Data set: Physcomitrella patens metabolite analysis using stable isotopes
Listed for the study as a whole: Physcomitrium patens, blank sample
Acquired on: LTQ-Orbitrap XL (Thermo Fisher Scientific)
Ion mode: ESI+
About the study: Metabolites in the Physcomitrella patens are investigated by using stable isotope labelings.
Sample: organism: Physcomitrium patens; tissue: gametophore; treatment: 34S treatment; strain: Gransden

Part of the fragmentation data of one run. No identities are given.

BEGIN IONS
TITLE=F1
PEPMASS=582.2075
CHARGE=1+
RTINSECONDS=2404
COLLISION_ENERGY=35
208.121 2
221.048 2
223.091 3
281.086 2
355.025 5
356.117 12
370.985 60
371.954 100
425.282 3
477.406 3
491.433 23
519.700 15
537.077 3
564.416 3
565.375 11
END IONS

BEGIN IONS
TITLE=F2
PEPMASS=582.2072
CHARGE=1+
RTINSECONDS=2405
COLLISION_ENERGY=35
223.146 5
355.104 12
356.145 2
370.973 100
371.932 14
445.030 2
491.401 2
518.815 13
520.044 3
565.293 2
END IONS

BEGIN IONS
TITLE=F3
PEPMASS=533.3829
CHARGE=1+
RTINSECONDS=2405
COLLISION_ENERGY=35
408.328 44
432.250 4
452.376 2
486.975 9
488.040 100
515.110 3
END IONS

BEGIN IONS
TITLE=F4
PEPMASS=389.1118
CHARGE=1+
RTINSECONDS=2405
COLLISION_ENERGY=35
133.093 3
167.147 6
223.202 5
281.073 6
296.888 100
325.117 7
342.963 7
343.886 3
371.137 18
END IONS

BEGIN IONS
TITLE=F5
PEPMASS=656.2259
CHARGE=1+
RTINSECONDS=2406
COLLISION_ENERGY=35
191.130 3
207.071 12
223.145 23
225.149 4
267.168 6
281.084 6
285.061 2
297.108 3
355.145 45
371.068 100
388.737 3
429.055 10
445.051 37
540.152 3
592.511 16
609.465 3
611.417 4
637.415 5
638.361 4
END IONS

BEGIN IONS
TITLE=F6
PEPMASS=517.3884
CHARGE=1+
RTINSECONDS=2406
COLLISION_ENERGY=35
179.066 3
220.979 2
295.053 4
392.204 43
435.759 4
454.115 2
470.953 8
471.854 100
499.268 5
500.944 8
501.993 13
503.161 7
END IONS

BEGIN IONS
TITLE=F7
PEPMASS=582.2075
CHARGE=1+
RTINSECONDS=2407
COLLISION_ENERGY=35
207.172 2
223.044 5
355.073 11
356.165 3
370.979 100
371.944 14
491.474 2
518.826 11
520.000 2
565.486 2
END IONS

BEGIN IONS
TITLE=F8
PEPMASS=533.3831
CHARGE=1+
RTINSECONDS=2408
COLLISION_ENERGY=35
397.824 2
408.221 69
432.114 9
470.218 4
486.242 8
487.384 34
488.051 100
495.959 3
514.671 3
515.447 3
END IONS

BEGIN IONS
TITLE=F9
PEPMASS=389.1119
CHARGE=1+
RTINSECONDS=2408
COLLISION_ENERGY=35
166.924 8
223.110 5
281.243 3
297.057 100
325.178 9
343.269 12
347.753 2
371.079 20
END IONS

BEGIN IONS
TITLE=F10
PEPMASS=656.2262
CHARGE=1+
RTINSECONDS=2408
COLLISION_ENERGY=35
191.106 2
207.199 13
223.085 21
251.200 2
267.212 15
281.128 5
297.036 6
324.829 2
341.054 3
355.111 57
371.026 100
429.051 14
444.863 48
493.664 3
557.224 3
591.678 3
592.284 16
593.021 15
610.169 4
637.596 6
638.456 3
646.897 3
END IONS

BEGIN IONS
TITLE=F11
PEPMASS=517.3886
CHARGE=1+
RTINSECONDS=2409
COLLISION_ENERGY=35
179.114 3
294.866 3
392.201 54
470.120 3
471.730 100
499.193 5
501.205 10
502.168 8
503.070 5
END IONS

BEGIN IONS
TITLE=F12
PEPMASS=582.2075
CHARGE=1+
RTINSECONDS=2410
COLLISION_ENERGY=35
207.120 2
223.105 3
355.059 10
370.977 100
372.050 13
491.353 3
518.406 5
519.010 10
519.944 2
END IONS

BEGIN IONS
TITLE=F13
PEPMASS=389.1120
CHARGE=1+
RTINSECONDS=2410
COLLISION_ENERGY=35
149.134 10
166.856 5
223.195 7
280.982 3
283.333 3
297.007 100
325.184 5
325.904 3
343.234 9
344.273 3
370.286 6
371.169 21
END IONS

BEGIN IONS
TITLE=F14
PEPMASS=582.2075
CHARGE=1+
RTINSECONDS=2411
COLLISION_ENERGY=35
207.189 2
223.151 5
224.183 3
281.052 3
282.160 3
287.266 3
315.064 2
355.036 11
356.157 16
371.163 69
372.093 100
425.324 3
445.682 4
477.375 2
491.398 26
503.690 2
519.378 6
520.056 12
565.453 9
568.649 2
END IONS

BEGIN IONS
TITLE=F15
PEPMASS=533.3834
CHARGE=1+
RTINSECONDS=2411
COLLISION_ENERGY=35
377.003 2
407.681 2
408.328 44
431.170 4
432.113 10
469.794 4
487.133 13
487.862 100
488.685 3
515.107 6
END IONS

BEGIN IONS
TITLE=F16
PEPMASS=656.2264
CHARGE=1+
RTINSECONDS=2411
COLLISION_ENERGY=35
190.973 4
207.056 14
223.035 24
267.069 9
280.995 4
296.970 5
341.264 3
355.122 56
370.989 100
388.315 4
389.061 2
429.031 12
444.893 49
592.503 11
614.288 4
632.530 2
637.540 4
638.405 4
END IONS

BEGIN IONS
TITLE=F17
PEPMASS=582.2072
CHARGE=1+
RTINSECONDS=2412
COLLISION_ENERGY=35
207.181 2
223.083 4
355.064 11
356.120 2
370.957 100
371.950 14
518.344 3
518.991 10
536.257 2
END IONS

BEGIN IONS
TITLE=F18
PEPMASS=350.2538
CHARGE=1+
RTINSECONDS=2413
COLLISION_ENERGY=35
187.216 11
273.216 5
287.167 3
290.111 2
305.103 100
332.253 10
333.280 5
341.360 4
END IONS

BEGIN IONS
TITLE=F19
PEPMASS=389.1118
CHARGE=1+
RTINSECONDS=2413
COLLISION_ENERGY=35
133.150 2
149.126 11
166.947 4
223.126 6
281.128 3
283.285 3
296.902 100
325.227 9
342.783 4
343.733 3
344.358 3
370.841 13
371.445 6
END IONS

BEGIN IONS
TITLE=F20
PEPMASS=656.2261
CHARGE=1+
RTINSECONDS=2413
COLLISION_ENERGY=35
207.138 5
223.154 15
267.160 14
281.094 7
297.029 3
355.075 54
370.950 100
428.975 7
444.928 41
574.523 2
592.496 17
610.674 2
623.262 6
638.257 5
END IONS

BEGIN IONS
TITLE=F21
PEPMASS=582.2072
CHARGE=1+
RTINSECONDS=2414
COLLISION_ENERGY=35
207.162 3
221.198 2
223.201 6
297.000 2
355.208 10
356.182 13
364.198 2
370.979 45
372.016 100
491.319 19
519.831 15
536.903 2
564.818 3
565.536 7
END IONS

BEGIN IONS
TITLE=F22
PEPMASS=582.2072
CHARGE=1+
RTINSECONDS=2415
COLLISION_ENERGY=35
223.102 3
355.052 10
356.180 3
370.951 100
371.959 14
518.859 11
563.466 2
END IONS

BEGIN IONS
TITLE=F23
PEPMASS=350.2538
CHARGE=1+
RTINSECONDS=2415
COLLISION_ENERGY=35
187.140 13
272.702 3
287.089 4
305.040 100
306.300 4
332.305 5
342.830 3
END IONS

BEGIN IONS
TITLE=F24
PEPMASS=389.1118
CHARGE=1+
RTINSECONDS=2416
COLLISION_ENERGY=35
133.131 2
149.119 11
166.820 9
223.129 6
297.044 100
325.018 7
326.068 3
343.229 6
348.052 2
370.971 17
END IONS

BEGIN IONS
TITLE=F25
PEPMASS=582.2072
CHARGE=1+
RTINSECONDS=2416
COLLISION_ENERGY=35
207.194 3
208.254 2
221.236 3
223.151 2
355.126 8
356.210 16
370.990 51
371.927 100
445.717 3
491.461 13
519.936 11
536.926 4
565.219 10
END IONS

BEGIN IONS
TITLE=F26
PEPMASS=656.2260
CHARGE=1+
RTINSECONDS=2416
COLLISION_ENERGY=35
191.072 3
207.228 14
223.146 21
267.095 10
281.219 6
285.120 4
297.114 9
341.134 3
355.136 61
371.015 100
429.002 14
444.979 45
575.351 2
592.202 7
592.940 13
609.772 4
610.625 3
623.356 3
637.276 6
638.541 6
END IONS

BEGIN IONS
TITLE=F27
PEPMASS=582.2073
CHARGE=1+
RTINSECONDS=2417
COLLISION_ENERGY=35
207.053 3
223.154 4
281.224 2
355.127 10
356.191 3
370.916 100
372.021 14
518.739 13
519.890 3
536.043 3
END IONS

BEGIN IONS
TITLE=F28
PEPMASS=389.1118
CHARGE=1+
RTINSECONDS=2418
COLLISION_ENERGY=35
133.137 2
149.100 11
223.128 12
281.117 5
283.301 3
296.941 100
325.092 5
326.087 2
343.143 7
344.310 5
371.010 22
END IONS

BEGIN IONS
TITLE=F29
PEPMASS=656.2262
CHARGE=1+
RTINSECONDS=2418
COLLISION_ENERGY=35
191.156 5
207.076 18
223.110 29
224.959 2
267.093 14
281.178 4
284.984 3
297.182 8
298.680 2
355.069 74
371.093 100
429.058 19
444.918 58
519.415 2
575.297 3
591.876 6
592.740 17
603.074 2
610.143 2
637.371 5
638.457 6
END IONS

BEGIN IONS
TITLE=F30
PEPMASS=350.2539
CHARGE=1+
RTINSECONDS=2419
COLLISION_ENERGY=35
111.101 5
145.130 7
232.141 2
246.891 3
268.779 2
271.206 9
273.182 4
286.872 9
305.013 100
306.145 3
308.908 2
321.836 2
329.197 3
332.268 19
333.380 7
339.077 3
341.391 16
END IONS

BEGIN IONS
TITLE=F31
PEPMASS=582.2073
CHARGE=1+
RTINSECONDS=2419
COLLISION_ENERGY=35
223.236 2
224.073 3
281.240 3
297.296 3
355.007 10
356.167 16
370.976 59
371.974 100
446.120 4
491.450 19
519.751 21
537.151 3
565.229 10
END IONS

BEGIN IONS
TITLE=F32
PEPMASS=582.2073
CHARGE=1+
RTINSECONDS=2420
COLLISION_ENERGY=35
223.075 5
355.104 11
356.054 3
370.969 100
371.952 14
518.840 13
519.963 2
END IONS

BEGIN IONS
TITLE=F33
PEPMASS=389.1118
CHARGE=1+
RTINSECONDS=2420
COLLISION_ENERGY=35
133.053 2
149.117 12
166.845 8
223.125 6
281.169 2
296.895 100
325.047 6
326.149 3
342.865 10
344.134 6
370.108 3
371.036 18
END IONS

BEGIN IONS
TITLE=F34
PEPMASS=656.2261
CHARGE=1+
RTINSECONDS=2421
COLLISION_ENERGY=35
191.087 2
207.087 10
223.174 20
267.050 13
281.166 8
296.986 4
341.367 2
355.154 59
370.983 100
429.096 8
445.000 45
592.508 26
593.483 3
608.956 3
610.033 4
637.295 5
638.174 4
END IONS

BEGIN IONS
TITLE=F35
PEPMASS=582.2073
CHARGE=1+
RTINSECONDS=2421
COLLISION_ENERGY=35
207.212 2
221.171 3
223.097 7
267.896 3
281.120 2
355.185 10
356.134 16
370.995 43
371.948 100
491.487 17
519.428 9
520.093 7
564.712 2
565.476 6
END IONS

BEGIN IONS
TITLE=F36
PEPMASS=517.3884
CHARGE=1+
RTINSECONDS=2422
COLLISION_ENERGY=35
195.139 2
206.896 4
221.008 4
249.105 3
279.175 3
294.951 4
392.257 69
454.088 5
471.075 18
471.885 100
472.576 4
475.765 3
499.186 4
500.906 12
502.114 22
503.072 5
END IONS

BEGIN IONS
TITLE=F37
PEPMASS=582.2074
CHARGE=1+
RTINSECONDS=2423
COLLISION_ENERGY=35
223.031 4
355.121 13
356.203 2
370.952 100
372.048 16
491.363 2
518.959 11
563.285 2
565.398 2
END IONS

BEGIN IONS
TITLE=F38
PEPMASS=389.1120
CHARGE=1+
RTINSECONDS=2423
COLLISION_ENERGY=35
133.178 3
149.110 13
166.912 5
223.091 8
281.112 3
296.358 7
296.984 100
325.075 4
325.878 3
371.258 11
END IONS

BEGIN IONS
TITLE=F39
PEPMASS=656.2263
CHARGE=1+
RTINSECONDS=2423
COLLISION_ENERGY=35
191.126 4
207.094 11
223.153 24
267.064 15
281.248 10
296.943 5
341.124 3
355.136 56
370.404 5
371.094 100
428.978 11
444.964 44
519.115 2
591.824 2
592.578 22
610.269 5
637.345 8
638.540 3
END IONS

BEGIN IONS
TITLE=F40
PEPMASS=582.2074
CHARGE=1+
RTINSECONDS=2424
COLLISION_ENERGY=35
221.138 2
222.991 3
224.118 3
298.060 4
355.125 10
356.110 14
370.950 45
371.989 100
477.354 3
491.439 23
503.854 3
519.706 18
565.515 11
END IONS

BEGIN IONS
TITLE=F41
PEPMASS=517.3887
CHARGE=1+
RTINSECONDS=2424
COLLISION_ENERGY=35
179.040 4
186.161 2
192.918 4
295.059 6
392.210 61
453.916 4
470.485 10
471.756 100
475.952 3
499.192 7
500.380 3
501.050 8
502.094 19
503.107 5
END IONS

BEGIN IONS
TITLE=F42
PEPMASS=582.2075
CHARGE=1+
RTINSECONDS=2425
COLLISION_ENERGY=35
223.061 3
355.037 12
356.177 3
370.969 100
371.980 14
491.452 3
518.812 11
519.948 2
565.393 3
END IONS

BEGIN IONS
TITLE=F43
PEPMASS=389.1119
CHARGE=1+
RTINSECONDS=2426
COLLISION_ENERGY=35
132.946 2
149.123 14
166.952 7
223.108 6
281.181 4
297.006 100
325.110 6
326.241 3
343.020 6
344.131 5
370.863 16
END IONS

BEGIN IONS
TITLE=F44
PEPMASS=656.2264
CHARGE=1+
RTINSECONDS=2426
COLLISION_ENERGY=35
191.092 5
207.187 17
223.156 27
225.201 2
267.205 16
281.155 5
297.154 7
355.142 57
371.108 100
388.775 3
429.128 14
445.001 57
518.866 3
574.031 3
574.903 3
576.582 3
591.602 4
592.530 13
593.205 8
609.511 3
637.170 4
638.232 6
END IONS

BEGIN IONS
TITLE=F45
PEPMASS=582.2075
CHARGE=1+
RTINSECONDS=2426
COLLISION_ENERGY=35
207.183 3
223.133 3
224.163 2
281.025 2
298.044 2
355.043 9
356.037 12
364.291 2
370.950 50
372.050 100
385.387 2
425.371 5
445.460 2
446.102 3
477.345 2
491.333 41
519.775 14
537.213 5
565.307 14
END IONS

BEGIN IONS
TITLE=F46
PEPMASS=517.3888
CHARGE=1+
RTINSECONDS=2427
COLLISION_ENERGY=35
179.021 5
193.094 3
221.034 2
278.979 6
295.120 3
369.099 4
392.194 79
470.095 7
471.364 43
472.062 100
475.517 5
487.372 2
499.059 5
501.156 23
502.076 35
503.023 9
END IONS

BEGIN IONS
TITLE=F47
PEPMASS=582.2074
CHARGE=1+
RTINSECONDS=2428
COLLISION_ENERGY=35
207.134 3
223.146 5
355.023 14
356.094 2
370.993 100
371.948 14
491.441 4
518.754 13
519.840 2
565.362 4
END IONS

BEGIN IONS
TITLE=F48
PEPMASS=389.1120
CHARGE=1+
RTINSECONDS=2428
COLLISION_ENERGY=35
149.057 11
167.019 5
223.126 5
281.171 3
296.991 100
325.178 4
342.981 5
344.199 2
371.024 18
END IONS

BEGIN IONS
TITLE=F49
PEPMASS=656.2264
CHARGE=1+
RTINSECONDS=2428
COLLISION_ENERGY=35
207.003 14
223.071 20
225.060 2
267.035 9
281.165 3
296.857 4
355.101 50
371.057 100
429.008 12
444.332 7
444.964 38
519.031 3
532.496 2
592.471 17
593.178 3
595.242 2
623.262 4
637.531 8
638.451 6
END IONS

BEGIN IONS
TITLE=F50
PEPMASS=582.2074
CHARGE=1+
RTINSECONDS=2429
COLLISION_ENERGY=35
207.174 6
221.205 11
223.164 4
224.153 3
235.278 3
282.105 3
291.243 3
355.059 10
356.216 17
370.413 6
371.169 69
372.013 100
425.426 8
446.106 3
473.382 3
477.436 4
491.471 65
504.041 3
518.745 3
519.787 16
537.502 3
565.400 19
END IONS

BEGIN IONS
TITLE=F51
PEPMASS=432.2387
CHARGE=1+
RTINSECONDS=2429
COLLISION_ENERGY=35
244.078 4
249.111 2
267.157 14
281.202 3
344.141 4
369.175 7
387.068 100
414.030 2
END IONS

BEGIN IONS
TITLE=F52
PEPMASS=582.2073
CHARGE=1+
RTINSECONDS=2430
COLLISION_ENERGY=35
207.067 3
223.148 3
355.095 11
370.973 100
371.904 14
445.041 2
491.440 4
518.800 12
565.457 3
END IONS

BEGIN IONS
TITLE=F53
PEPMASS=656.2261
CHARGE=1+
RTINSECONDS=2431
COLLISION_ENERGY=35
191.155 2
207.112 14
223.184 28
267.070 8
280.985 4
284.980 3
297.121 4
341.039 3
355.023 63
371.002 100
428.989 12
444.914 43
592.662 21
593.383 3
610.561 2
611.400 2
627.361 2
637.360 5
638.416 8
END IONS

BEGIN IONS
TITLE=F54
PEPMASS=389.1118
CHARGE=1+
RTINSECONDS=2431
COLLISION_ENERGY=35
133.116 4
149.095 11
166.925 6
223.182 8
281.258 3
297.076 100
325.098 7
326.239 6
343.096 5
370.968 23
END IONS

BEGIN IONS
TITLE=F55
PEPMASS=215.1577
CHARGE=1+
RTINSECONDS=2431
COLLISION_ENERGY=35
74.099 100
116.004 50
END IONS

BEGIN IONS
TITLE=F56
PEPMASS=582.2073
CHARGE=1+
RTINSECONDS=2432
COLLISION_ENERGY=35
207.019 3
208.130 3
209.246 3
221.224 5
223.140 5
296.701 3
315.751 3
355.088 7
356.204 17
364.107 3
370.992 55
371.945 100
377.266 4
385.389 4
425.409 6
490.862 4
491.505 38
518.913 3
519.892 14
536.876 3
547.362 3
565.484 17
END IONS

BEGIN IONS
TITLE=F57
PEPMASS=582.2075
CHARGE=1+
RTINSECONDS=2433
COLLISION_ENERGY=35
207.113 3
223.111 4
355.133 13
356.085 2
370.342 6
370.949 100
371.941 16
491.501 5
518.854 10
565.504 4
END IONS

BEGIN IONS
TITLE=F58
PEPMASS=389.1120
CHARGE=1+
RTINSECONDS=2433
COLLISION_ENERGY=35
149.145 7
166.963 6
223.100 5
281.098 3
296.947 100
325.130 6
326.077 2
343.260 5
370.451 2
371.166 15
END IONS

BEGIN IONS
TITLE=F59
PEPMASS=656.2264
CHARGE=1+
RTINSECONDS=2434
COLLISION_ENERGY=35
190.960 2
207.162 17
223.080 25
267.092 8
281.152 8
296.916 5
341.110 4
355.035 59
370.936 100
429.018 7
444.862 43
592.626 18
593.427 2
608.629 2
637.508 5
638.467 3
END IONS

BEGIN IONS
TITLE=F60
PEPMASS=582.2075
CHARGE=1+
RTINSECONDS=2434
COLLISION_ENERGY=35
207.100 3
208.148 2
221.213 5
223.153 4
224.169 4
287.359 3
343.270 2
355.059 10
356.174 18
371.008 50
371.970 100
377.428 3
399.207 3
425.427 8
444.888 3
445.899 4
491.435 52
519.337 7
519.939 16
536.775 3
547.306 8
565.417 22
END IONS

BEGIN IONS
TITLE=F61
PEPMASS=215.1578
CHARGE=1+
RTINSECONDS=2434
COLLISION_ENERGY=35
74.068 100
88.105 4
115.973 45
173.000 3
197.195 5
END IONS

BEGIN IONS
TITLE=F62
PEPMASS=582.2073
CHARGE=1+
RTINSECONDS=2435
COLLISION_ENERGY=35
207.112 3
223.005 4
296.980 2
355.083 11
356.092 2
370.950 100
372.026 14
491.443 4
518.894 9
565.435 3
END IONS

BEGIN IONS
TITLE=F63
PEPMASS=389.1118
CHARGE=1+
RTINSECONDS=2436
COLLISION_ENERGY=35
149.105 10
167.007 5
223.067 7
281.038 4
296.934 100
325.092 3
326.137 5
343.128 7
344.090 2
370.941 13
END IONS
